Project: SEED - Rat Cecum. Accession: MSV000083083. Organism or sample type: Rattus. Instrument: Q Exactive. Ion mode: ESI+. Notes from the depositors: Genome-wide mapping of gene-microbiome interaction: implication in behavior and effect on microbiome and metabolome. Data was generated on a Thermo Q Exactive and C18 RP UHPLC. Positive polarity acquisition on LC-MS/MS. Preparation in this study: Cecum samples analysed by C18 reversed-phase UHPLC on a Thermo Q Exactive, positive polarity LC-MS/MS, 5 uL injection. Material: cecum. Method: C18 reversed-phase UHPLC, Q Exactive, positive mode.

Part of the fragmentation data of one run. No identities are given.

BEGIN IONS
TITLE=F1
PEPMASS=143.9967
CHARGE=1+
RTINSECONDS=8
84.960 100
122.019 41
120.024 35
102.970 16
97.008 11
121.966 7
120.980 5
102.948 4
END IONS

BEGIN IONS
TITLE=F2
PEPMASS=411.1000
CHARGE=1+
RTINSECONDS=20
163.061 100
245.051 17
164.065 14
291.055 14
227.039 7
295.104 6
143.018 5
405.859 4
265.750 4
336.978 3
71.912 3
112.132 3
END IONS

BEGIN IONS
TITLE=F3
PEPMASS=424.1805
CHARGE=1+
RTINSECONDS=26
424.179 100
120.044 25
365.143 17
274.116 13
292.127 10
149.068 9
END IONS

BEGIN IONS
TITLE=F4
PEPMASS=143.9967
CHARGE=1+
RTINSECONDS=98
84.960 100
122.019 48
120.023 41
102.970 16
97.007 15
121.966 6
78.997 5
END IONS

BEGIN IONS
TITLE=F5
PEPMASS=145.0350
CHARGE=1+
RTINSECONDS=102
122.019 100
84.960 20
121.966 12
97.007 8
102.970 5
END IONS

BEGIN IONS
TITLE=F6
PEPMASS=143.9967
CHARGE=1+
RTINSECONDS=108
84.960 100
120.023 48
122.019 47
102.970 15
97.007 14
121.966 8
120.981 5
78.997 5
END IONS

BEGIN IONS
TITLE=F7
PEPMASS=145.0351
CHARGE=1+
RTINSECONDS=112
122.019 100
84.960 20
121.966 16
97.008 6
END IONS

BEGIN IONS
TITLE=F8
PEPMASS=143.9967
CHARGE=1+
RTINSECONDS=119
84.960 100
120.023 55
122.019 50
97.008 17
102.970 17
121.966 9
102.013 5
END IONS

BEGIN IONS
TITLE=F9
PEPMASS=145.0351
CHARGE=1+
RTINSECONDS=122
122.019 100
121.966 17
84.960 16
97.007 8
END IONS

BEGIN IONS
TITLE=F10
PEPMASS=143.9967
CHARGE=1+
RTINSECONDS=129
84.960 100
120.023 63
122.019 59
97.008 22
102.970 17
121.966 13
102.013 7
120.981 5
78.997 4
END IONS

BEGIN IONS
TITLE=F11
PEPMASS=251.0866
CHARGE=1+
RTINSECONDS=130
251.086 100
181.097 10
180.076 6
END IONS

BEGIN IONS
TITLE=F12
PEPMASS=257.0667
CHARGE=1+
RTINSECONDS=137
257.066 100
140.068 48
85.039 11
114.845 5
54.963 5
63.034 4
END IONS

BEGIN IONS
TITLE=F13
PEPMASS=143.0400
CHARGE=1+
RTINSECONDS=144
120.023 100
84.960 67
97.007 25
102.970 12
102.013 10
78.997 8
END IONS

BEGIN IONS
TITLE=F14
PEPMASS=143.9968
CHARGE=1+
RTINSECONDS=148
84.960 100
122.019 70
120.023 64
121.966 21
97.008 21
102.970 16
102.013 6
78.997 5
END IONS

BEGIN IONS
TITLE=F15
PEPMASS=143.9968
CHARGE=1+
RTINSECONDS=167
84.960 100
122.019 81
120.023 74
97.007 23
121.966 23
102.970 16
78.997 10
102.013 9
62.929 6
120.980 3
103.955 3
END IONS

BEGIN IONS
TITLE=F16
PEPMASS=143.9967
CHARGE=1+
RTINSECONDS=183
84.960 100
122.019 91
120.023 75
121.966 36
97.007 23
102.970 17
102.013 7
103.955 7
78.997 6
79.018 3
END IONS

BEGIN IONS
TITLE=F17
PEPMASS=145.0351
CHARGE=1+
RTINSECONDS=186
122.019 100
121.966 29
84.960 11
97.008 7
62.930 6
117.069 3
END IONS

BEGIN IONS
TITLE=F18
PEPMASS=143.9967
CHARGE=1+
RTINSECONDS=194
84.960 100
122.019 97
120.023 77
121.966 43
97.007 28
102.970 16
102.013 9
62.929 7
60.958 4
103.956 4
78.997 4
79.018 4
60.987 4
120.981 3
END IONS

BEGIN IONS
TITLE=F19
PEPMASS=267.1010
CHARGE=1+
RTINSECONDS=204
267.099 100
249.091 41
221.096 31
225.091 28
107.049 23
249.147 13
207.080 11
173.059 4
250.097 3
96.041 3
END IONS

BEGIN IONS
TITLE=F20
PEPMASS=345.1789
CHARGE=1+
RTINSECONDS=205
273.166 100
327.167 58
202.084 8
108.879 7
132.936 7
223.966 6
223.943 6
134.997 5
END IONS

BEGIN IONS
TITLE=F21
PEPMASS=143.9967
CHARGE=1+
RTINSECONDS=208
122.019 100
84.960 85
120.023 78
121.966 49
97.008 23
102.970 16
78.997 9
62.929 8
79.018 7
103.955 7
102.013 7
60.958 4
120.981 3
END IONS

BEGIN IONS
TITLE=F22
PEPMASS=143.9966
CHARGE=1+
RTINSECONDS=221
122.019 100
84.960 88
120.023 60
121.966 56
97.007 24
102.970 11
62.929 10
78.997 10
103.955 4
128.061 4
102.013 3
79.018 3
END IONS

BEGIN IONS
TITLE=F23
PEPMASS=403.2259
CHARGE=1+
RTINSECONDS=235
403.230 100
331.209 93
332.213 13
367.226 5
385.237 5
147.117 4
89.865 4
384.162 4
112.966 4
145.980 3
58.037 3
END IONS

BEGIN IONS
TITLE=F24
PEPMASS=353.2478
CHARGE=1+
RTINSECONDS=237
353.249 100
157.101 20
335.236 16
107.085 16
159.117 9
225.164 9
81.070 8
145.101 8
95.085 7
133.101 7
183.117 7
143.085 7
211.148 6
109.101 6
105.070 6
197.132 6
147.117 6
121.101 5
148.120 5
253.161 5
199.149 4
175.111 4
END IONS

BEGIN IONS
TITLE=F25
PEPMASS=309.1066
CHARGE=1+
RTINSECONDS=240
309.107 100
159.039 17
228.047 3
153.056 3
260.860 3
291.198 2
120.088 2
52.054 2
END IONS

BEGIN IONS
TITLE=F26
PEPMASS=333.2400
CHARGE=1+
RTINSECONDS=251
333.243 100
95.086 11
255.212 8
149.132 8
121.101 7
315.232 7
81.070 7
279.212 6
107.085 6
135.117 6
119.086 5
104.856 5
93.070 5
296.321 5
55.067 3
END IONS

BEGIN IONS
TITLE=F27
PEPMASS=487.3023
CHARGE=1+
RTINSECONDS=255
487.299 100
469.292 17
101.972 4
61.933 4
76.010 4
END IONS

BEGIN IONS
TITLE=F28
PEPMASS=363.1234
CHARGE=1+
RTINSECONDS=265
363.124 100
283.130 21
261.148 12
243.138 8
104.113 2
263.892 2
73.002 1
END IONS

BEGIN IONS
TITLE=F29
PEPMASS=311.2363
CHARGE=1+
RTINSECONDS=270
311.239 100
293.225 29
253.195 27
95.085 14
185.132 12
241.196 11
107.085 10
275.021 8
147.118 7
157.101 7
133.101 7
226.984 6
81.070 6
155.085 6
69.070 5
97.109 5
144.826 5
END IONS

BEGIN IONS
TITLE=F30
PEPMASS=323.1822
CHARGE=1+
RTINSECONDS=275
323.182 100
213.127 2
253.240 2
139.942 2
69.083 1
50.907 1
END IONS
